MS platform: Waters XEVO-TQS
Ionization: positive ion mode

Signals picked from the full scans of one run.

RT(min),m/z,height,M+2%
15.91,550.480,7.0e6,-
15.96,619.418,9.8e6,-
15.96,619.802,7.5e6,-
15.96,593.302,6.7e6,-
15.96,550.287,6.5e6,-
16.01,550.544,6.5e6,-
16.07,822.321,9.3e6,-
16.07,822.065,9.0e6,-
16.07,823.409,6.9e6,-
16.12,822.257,1.0e7,-
16.12,822.641,9.7e6,-
16.12,822.705,9.6e6,-
16.12,822.769,9.6e6,-
16.12,822.897,9.1e6,-
16.12,822.513,9.0e6,-
16.12,810.352,8.2e6,-
16.12,821.937,7.8e6,-
16.17,822.385,1.0e7,-
16.17,822.449,1.0e7,-
16.17,619.354,1.0e7,-
16.17,619.546,9.8e6,-
16.17,810.544,9.6e6,-
16.17,619.482,9.2e6,-
16.17,810.416,9.0e6,-
16.17,810.672,8.8e6,-
16.17,810.480,8.8e6,-
16.17,822.193,8.8e6,-
16.17,822.577,8.7e6,-
16.17,810.608,8.5e6,-
16.17,810.288,8.4e6,-
16.17,810.224,8.4e6,-
16.17,822.129,8.3e6,-
16.17,796.399,8.0e6,-
16.17,810.160,7.9e6,-
16.17,810.736,7.8e6,-
16.17,848.819,7.4e6,-
16.17,810.096,7.4e6,-
16.17,796.143,7.2e6,-
16.17,602.776,7.0e6,-
16.17,810.032,6.8e6,-
16.17,822.001,6.8e6,-
16.17,810.864,6.7e6,-
16.17,823.089,6.5e6,-
16.17,836.594,6.4e6,-
16.17,822.833,6.4e6,-
16.22,576.980,4.8e7,-
16.22,849.972,3.5e7,-
16.22,577.812,2.9e7,-
16.22,578.452,2.6e7,-
16.22,578.324,2.5e7,-
16.22,578.004,2.4e7,-
16.22,577.876,2.3e7,-
16.22,578.260,2.3e7,-
16.22,578.580,2.3e7,-
16.22,577.940,2.2e7,-
16.22,849.908,2.0e7,-
16.22,603.288,1.9e7,-
16.22,603.160,1.8e7,-
16.22,603.352,1.8e7,-
16.22,603.416,1.8e7,-
16.22,603.480,1.7e7,-
16.22,603.224,1.7e7,-
16.22,578.644,1.7e7,-
16.22,603.096,1.7e7,-
16.22,578.708,1.6e7,-
16.22,824.113,1.5e7,-
16.22,603.544,1.5e7,-
16.22,602.968,1.5e7,-
16.22,824.369,1.5e7,-
16.22,603.032,1.5e7,-
16.22,824.561,1.4e7,-
16.22,578.772,1.4e7,-
16.22,578.836,1.4e7,-
16.22,603.672,1.4e7,-
16.22,602.904,1.4e7,-
16.22,551.824,1.1e7,-
16.22,824.945,1.1e7,-
16.22,603.736,9.9e6,-
16.22,604.440,9.8e6,-
16.22,576.724,9.2e6,-
16.22,604.184,9.0e6,-
16.22,552.016,8.8e6,-
16.22,604.120,8.1e6,-
16.22,825.521,8.0e6,-
16.22,604.056,8.0e6,-
16.22,836.530,7.8e6,-
16.22,604.248,7.8e6,-
16.22,823.921,7.7e6,-
16.22,604.376,7.5e6,-
16.22,825.777,7.3e6,-
16.22,796.655,7.0e6,-
16.22,604.568,6.8e6,-
16.22,836.402,6.6e6,-
16.22,603.992,6.6e6,-
16.22,823.857,6.5e6,-
16.28,577.364,6.3e7,-
16.28,577.492,6.1e7,-
16.28,577.236,5.9e7,-
16.28,577.428,5.9e7,-
16.28,577.300,5.8e7,-
16.28,577.172,5.5e7,-
16.28,577.108,5.4e7,-
16.28,850.036,5.2e7,-
16.28,577.556,5.2e7,-
16.28,577.044,5.2e7,-
16.28,577.620,5.1e7,-
16.28,850.100,4.8e7,-
16.28,850.164,4.5e7,-
16.28,576.916,4.3e7,-
16.28,577.684,3.8e7,-
16.28,577.748,3.5e7,-
16.28,576.852,3.3e7,-
16.28,578.132,2.6e7,-
16.28,578.068,2.5e7,-
16.28,578.516,2.4e7,-
16.28,578.196,2.3e7,-
16.28,578.388,2.3e7,-
16.28,576.788,2.1e7,-
16.28,824.625,2.0e7,-
16.28,579.284,1.8e7,-
16.28,579.476,1.7e7,-
16.28,824.433,1.6e7,-
16.28,579.348,1.6e7,-
16.28,579.540,1.6e7,-
16.28,603.608,1.5e7,-
16.28,579.028,1.5e7,-
16.28,578.964,1.4e7,-
16.28,824.241,1.4e7,-
16.28,824.497,1.3e7,-
16.28,578.900,1.3e7,-
16.28,824.305,1.3e7,-
16.28,849.844,1.3e7,-
16.28,824.753,1.3e7,-
16.28,824.177,1.2e7,-
16.28,824.689,1.2e7,-
16.28,824.049,1.1e7,-
16.28,824.817,1.0e7,-
16.28,602.840,1.0e7,-
16.28,823.985,9.9e6,-
16.28,825.329,9.9e6,-
16.28,824.881,9.6e6,-
16.28,603.928,9.4e6,-
16.28,603.864,9.2e6,-
16.28,825.137,9.0e6,-
16.28,825.265,9.0e6,-
16.28,825.393,8.8e6,-
16.28,579.796,8.8e6,-
16.28,838.515,8.4e6,-
16.28,825.457,8.2e6,-
16.28,604.312,8.2e6,-
16.28,838.643,8.1e6,-
16.28,825.585,8.0e6,-
16.28,603.800,7.9e6,-
16.28,604.504,7.9e6,-
16.28,825.009,7.9e6,-
16.28,825.649,7.9e6,-
16.28,580.180,7.9e6,-
16.28,825.073,7.7e6,-
16.28,825.713,7.6e6,-
16.28,825.201,7.6e6,-
16.28,838.707,7.5e6,-
16.28,579.860,7.2e6,-
16.28,838.259,6.6e6,-
16.28,838.771,6.6e6,-
16.28,604.696,6.5e6,-
16.28,839.091,6.4e6,-
16.33,579.156,1.5e7,-
16.33,579.092,1.3e7,-
16.33,579.668,1.2e7,-
16.33,606.296,8.9e6,-
16.33,579.732,8.6e6,-
16.33,604.824,8.5e6,-
16.33,838.579,8.3e6,-
16.33,838.323,7.8e6,-
16.33,604.760,7.6e6,-
16.33,838.835,6.5e6,-
16.38,605.208,1.8e7,-
16.38,579.412,1.7e7,-
16.38,605.272,1.7e7,-
16.38,605.400,1.7e7,-
16.38,605.144,1.7e7,-
16.38,605.336,1.7e7,-
16.38,605.464,1.6e7,-
16.38,605.528,1.6e7,-
16.38,579.220,1.5e7,-
16.38,605.080,1.5e7,-
16.38,605.016,1.4e7,-
16.38,605.592,1.4e7,-
16.38,604.952,1.2e7,-
16.38,604.888,1.2e7,-
16.38,605.784,1.2e7,-
16.38,605.656,1.2e7,-
16.38,605.720,1.2e7,-
16.38,605.848,1.0e7,-
16.38,838.451,9.6e6,-
16.38,181.239,8.6e6,-
16.38,606.104,8.4e6,-
16.38,605.912,7.7e6,-
16.38,606.488,7.5e6,-
16.38,606.360,7.5e6,-
